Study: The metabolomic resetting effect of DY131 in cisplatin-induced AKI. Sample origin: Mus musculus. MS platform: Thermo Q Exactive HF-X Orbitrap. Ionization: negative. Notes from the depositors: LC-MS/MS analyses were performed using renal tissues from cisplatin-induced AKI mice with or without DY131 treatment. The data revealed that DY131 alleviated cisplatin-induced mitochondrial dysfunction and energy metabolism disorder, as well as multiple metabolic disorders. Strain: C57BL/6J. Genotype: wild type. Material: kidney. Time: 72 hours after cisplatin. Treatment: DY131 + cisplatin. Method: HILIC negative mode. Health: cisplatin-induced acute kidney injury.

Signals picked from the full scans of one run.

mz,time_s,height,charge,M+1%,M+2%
803.235,237,5.6e5,1,42,-
210.016,237,5.2e5,-,-,-
303.049,237,4.3e5,-,-,-
557.136,237,3.4e5,-,-,-
231.991,237,3.4e5,-,-,-
186.112,237,2.9e5,-,-,-
135.030,238,3.6e6,-,-,-
142.050,239,5.4e6,-,-,-
89.023,240,1.8e8,1,3,1
357.105,240,6.3e5,-,-,-
88.792,240,2.8e5,-,-,-
187.041,241,4.2e6,-,-,-
186.045,241,1.1e6,-,-,-
179.055,241,7.0e5,-,-,-
87.007,241,6.6e5,-,-,-
221.012,241,5.0e5,-,-,-
92.033,241,3.9e5,-,-,-
201.037,241,3.0e5,-,-,-
188.092,244,8.8e5,-,-,-
131.070,246,3.3e5,-,-,-
103.039,247,7.4e7,1,5,1
215.072,247,7.8e5,-,-,-
100.021,249,9.9e5,-,-,-
144.011,249,5.0e5,-,-,-
151.060,250,5.0e5,-,-,-
189.033,251,3.0e5,-,-,-
132.011,256,3.1e6,1,4,-
230.996,257,9.6e5,-,-,-
119.034,258,2.9e6,-,-,-
175.983,258,7.7e5,-,-,-
544.267,261,3.5e5,1,28,-
243.062,263,6.7e5,1,7,-
619.288,264,1.5e6,1,30,9
155.045,264,9.4e5,1,7,-
186.076,264,6.6e5,-,-,-
524.298,268,6.0e5,1,24,-
341.083,271,1.3e6,1,12,3
278.088,271,5.3e5,1,13,-
130.050,271,4.3e5,-,-,-
314.064,272,6.3e5,1,10,26
599.319,273,7.9e5,1,32,6
267.073,283,2.8e5,-,-,-
164.071,284,6.0e6,1,10,-
114.935,285,8.0e5,-,-,-
116.933,285,3.5e5,-,-,-
152.995,286,1.9e7,1,3,-
282.084,286,4.2e6,-,-,-
135.970,286,7.2e5,-,-,-
123.901,286,5.4e5,-,-,-
436.087,286,4.6e5,-,-,-
122.975,286,4.1e5,-,-,-
203.082,287,7.2e5,1,12,-
130.086,289,2.5e7,1,6,-
133.105,290,2.0e6,-,-,-
293.208,290,1.6e6,1,15,-
224.165,290,6.4e5,1,13,-
364.281,290,5.7e5,-,-,-
222.134,290,1.7e7,1,10,-
176.092,293,9.0e5,-,-,-
152.995,294,6.1e6,1,3,-
218.102,294,1.3e6,1,9,-
188.092,295,9.7e5,1,9,-
123.901,297,4.9e5,-,-,-
304.096,297,2.8e5,1,11,-
182.031,299,8.1e5,1,5,-
160.060,304,2.3e6,-,-,-
158.045,304,5.1e5,1,6,-
116.034,305,1.5e6,-,-,-
201.024,306,5.7e5,1,13,-
182.031,308,8.6e5,-,-,-
148.042,309,1.3e6,1,6,-
181.071,310,8.6e5,-,-,-
217.002,312,1.9e6,-,-,-
128.034,314,1.8e6,-,-,-
215.032,314,1.3e6,-,-,-
242.051,314,9.6e5,1,8,-
160.060,314,6.6e5,-,-,-
367.104,314,3.3e5,-,-,-
235.082,316,3.5e5,-,-,-
124.006,317,2.1e8,1,2,4
249.022,317,1.0e7,-,-,-
79.956,317,3.4e6,-,-,-
499.051,317,1.2e6,-,-,-
251.017,317,1.1e6,-,-,-
624.065,317,6.0e5,-,-,-
123.626,317,4.7e5,-,-,-
749.081,317,4.6e5,-,-,-
874.094,317,3.2e5,1,40,36
185.021,318,4.7e6,1,4,-
304.070,318,4.4e5,-,-,-
146.045,320,4.8e5,-,-,-
135.970,321,4.9e5,-,-,-
271.004,321,2.9e5,-,-,-
128.034,322,6.6e7,1,5,-
308.098,323,3.0e6,1,13,-
367.104,323,4.5e5,1,15,-
116.070,324,7.4e6,1,5,-
179.055,324,1.9e6,-,-,-
113.023,324,7.6e5,-,-,-
239.077,324,6.9e5,1,8,-
